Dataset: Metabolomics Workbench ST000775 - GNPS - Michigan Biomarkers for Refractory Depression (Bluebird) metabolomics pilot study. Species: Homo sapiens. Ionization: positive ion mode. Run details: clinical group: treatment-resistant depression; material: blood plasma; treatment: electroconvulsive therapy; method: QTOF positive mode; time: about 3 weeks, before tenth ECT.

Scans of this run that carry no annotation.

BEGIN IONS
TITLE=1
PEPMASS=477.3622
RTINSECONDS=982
59.0627 52
195.0349 18
217.0156 22
223.0264 14
254.8969 17
259.0648 12
263.0207 13
269.0341 15
298.8855 16
314.9861 31
345.0923 27
356.9521 22
357.0020 20
372.9510 27
372.9923 15
394.9776 16
416.9491 14
416.9813 44
417.0526 80
417.1541 14
460.2789 21
477.3690 100
END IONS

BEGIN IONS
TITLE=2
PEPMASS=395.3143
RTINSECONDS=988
59.0629 13
98.9397 7
140.9861 11
148.8890 5
187.0315 5
195.0354 9
201.0436 100
217.0168 6
219.0541 5
232.9827 38
233.9885 7
250.9936 6
269.0338 12
290.9350 5
293.0057 13
294.0061 7
314.9854 5
334.9821 9
335.0519 39
336.0543 5
350.9740 7
353.0652 6
END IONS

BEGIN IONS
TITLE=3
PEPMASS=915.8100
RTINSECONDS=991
59.0626 5
195.0364 1
253.0880 1
721.4895 13
855.5078 1
915.8076 100
END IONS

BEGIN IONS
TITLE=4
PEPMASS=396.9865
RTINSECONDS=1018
149.0243 22
216.9505 38
217.0166 25
232.9270 15
232.9776 62
239.0022 17
256.9642 43
258.9352 16
276.9466 22
277.0272 63
292.9279 20
293.0333 16
295.9766 17
314.9845 57
336.9101 19
336.9712 25
336.9953 15
337.0468 13
337.0775 22
338.9683 45
354.9850 17
396.9888 100
END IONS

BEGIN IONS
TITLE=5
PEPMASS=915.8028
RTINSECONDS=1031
59.0625 5
195.0321 1
237.0920 1
253.0891 3
704.6974 1
713.7856 1
721.4872 13
721.5642 5
793.8948 1
795.7290 1
809.9850 1
811.8458 2
811.9584 1
827.8115 2
830.5913 1
833.6406 1
855.4764 1
855.6910 1
855.8630 2
856.0090 1
871.8497 1
915.8055 100
END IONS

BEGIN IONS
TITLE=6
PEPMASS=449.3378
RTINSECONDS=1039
59.0628 67
195.0367 11
196.0391 4
232.9806 5
253.0911 3
254.9778 4
255.0937 3
272.9777 4
284.9695 3
284.9932 3
293.0027 5
300.9941 4
329.0080 5
344.9914 6
361.0301 5
388.9478 3
388.9733 3
389.0067 3
389.1013 4
405.0289 3
414.3006 3
449.3402 100
END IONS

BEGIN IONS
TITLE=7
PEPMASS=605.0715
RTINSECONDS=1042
217.0176 100
411.0461 87
605.0747 13
END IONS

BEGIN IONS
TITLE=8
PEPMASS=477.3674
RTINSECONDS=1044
59.0623 53
195.0419 32
217.0218 28
223.0249 22
259.0695 27
263.0100 16
298.8776 20
313.0442 16
314.9857 18
345.1081 17
351.0665 14
356.9628 18
357.0044 22
372.9303 15
374.9335 20
394.9640 15
398.9690 26
416.9721 20
416.9879 30
417.0541 100
417.1510 17
460.2886 29
END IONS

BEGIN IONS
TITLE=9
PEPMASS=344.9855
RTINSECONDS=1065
104.9927 26
180.9792 6
181.0145 24
199.0248 7
225.0082 7
262.9814 100
328.0828 8
344.9849 84
END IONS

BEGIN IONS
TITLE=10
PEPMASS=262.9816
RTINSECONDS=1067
82.9989 25
98.9754 5
101.0089 42
101.9499 11
104.9919 77
111.0035 4
116.9665 4
119.0201 5
142.9753 5
143.0188 31
143.0553 57
161.0313 4
161.0669 12
162.0075 8
180.9784 10
195.0350 8
203.0350 4
203.0773 31
203.1128 28
262.9827 100
END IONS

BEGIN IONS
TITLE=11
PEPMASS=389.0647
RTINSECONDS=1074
116.9684 29
134.9787 4
195.0364 100
371.0538 22
389.0649 7
END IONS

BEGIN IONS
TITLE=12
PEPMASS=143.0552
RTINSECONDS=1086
53.0399 8
55.0605 12
60.0466 6
71.0483 7
71.9523 5
79.0589 7
82.9974 100
83.0463 5
83.9959 8
84.0808 13
98.1134 11
98.9778 6
101.0106 41
111.0060 12
125.0665 23
125.0822 22
126.0934 17
END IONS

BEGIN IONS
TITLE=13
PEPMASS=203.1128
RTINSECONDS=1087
82.9989 85
84.0039 5
101.0093 100
101.9723 6
111.0042 13
119.0215 6
125.0714 9
133.0662 5
143.0185 40
143.0548 79
155.0815 7
161.0677 16
162.0025 5
167.0809 10
185.0848 5
203.1142 20
END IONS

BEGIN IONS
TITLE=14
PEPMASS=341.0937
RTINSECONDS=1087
98.9773 6
152.0603 11
158.8972 6
158.9067 6
158.9937 7
165.0687 8
194.9251 6
196.9475 7
214.9538 24
218.9283 6
218.9608 9
220.9337 4
220.9435 17
221.0200 5
247.0562 9
254.9452 12
258.9422 7
258.9597 10
260.9631 7
296.9514 37
322.9913 4
341.0928 100
END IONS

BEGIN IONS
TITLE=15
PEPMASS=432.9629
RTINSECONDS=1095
133.0860 7
172.9492 6
195.0355 11
195.0493 12
208.9409 6
214.9576 17
216.9530 13
217.0195 9
256.9668 100
293.0041 17
312.9201 15
312.9808 27
330.8689 13
372.9319 13
372.9597 11
372.9719 25
372.9977 15
375.0144 6
414.9177 6
414.9460 55
414.9706 21
432.9597 35
END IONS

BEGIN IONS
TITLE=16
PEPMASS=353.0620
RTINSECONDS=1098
146.8729 20
148.8891 24
232.9202 4
232.9828 100
250.9921 16
293.0045 79
311.0136 12
END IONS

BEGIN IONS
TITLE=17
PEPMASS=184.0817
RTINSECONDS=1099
82.9990 100
101.0094 73
111.0061 9
119.0185 8
124.0242 55
125.1108 5
142.0328 8
143.0221 12
143.0557 39
161.0654 10
END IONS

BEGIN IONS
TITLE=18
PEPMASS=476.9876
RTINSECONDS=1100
214.9526 41
216.9507 24
234.8917 19
252.9029 18
256.9621 30
294.9087 12
294.9395 10
312.9312 35
314.9852 16
330.9290 14
334.9197 26
356.9042 12
358.9611 15
372.9438 100
374.9574 12
375.9373 13
416.9238 14
416.9456 17
416.9712 26
417.0069 10
417.0417 12
434.9537 13
END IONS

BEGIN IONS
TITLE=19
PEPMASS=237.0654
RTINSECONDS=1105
88.9368 6
98.9758 24
114.9524 4
116.9684 100
134.9773 9
158.9968 12
159.0339 7
195.0357 87
END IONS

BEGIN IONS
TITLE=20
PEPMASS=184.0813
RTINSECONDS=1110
82.9987 100
101.0091 67
111.0042 12
119.0209 5
124.0246 62
125.1094 4
142.0346 6
143.0188 11
143.0556 43
161.0662 7
184.0849 12
END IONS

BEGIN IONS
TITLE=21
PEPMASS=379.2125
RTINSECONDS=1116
154.9326 11
172.9427 7
196.9427 11
214.9539 100
232.9636 8
256.9642 25
256.9995 14
257.9681 5
258.9629 38
275.0092 6
319.0002 8
END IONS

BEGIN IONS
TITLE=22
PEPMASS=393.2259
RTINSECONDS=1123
98.9774 13
115.0742 14
128.9545 13
148.8900 15
149.0248 100
214.9522 34
216.9476 40
232.9859 57
256.9637 48
271.9389 28
272.9531 50
290.8522 15
293.0022 39
303.8944 13
332.9417 24
332.9764 22
333.0031 14
333.1300 13
348.9617 16
374.9407 82
374.9753 19
376.2600 42
END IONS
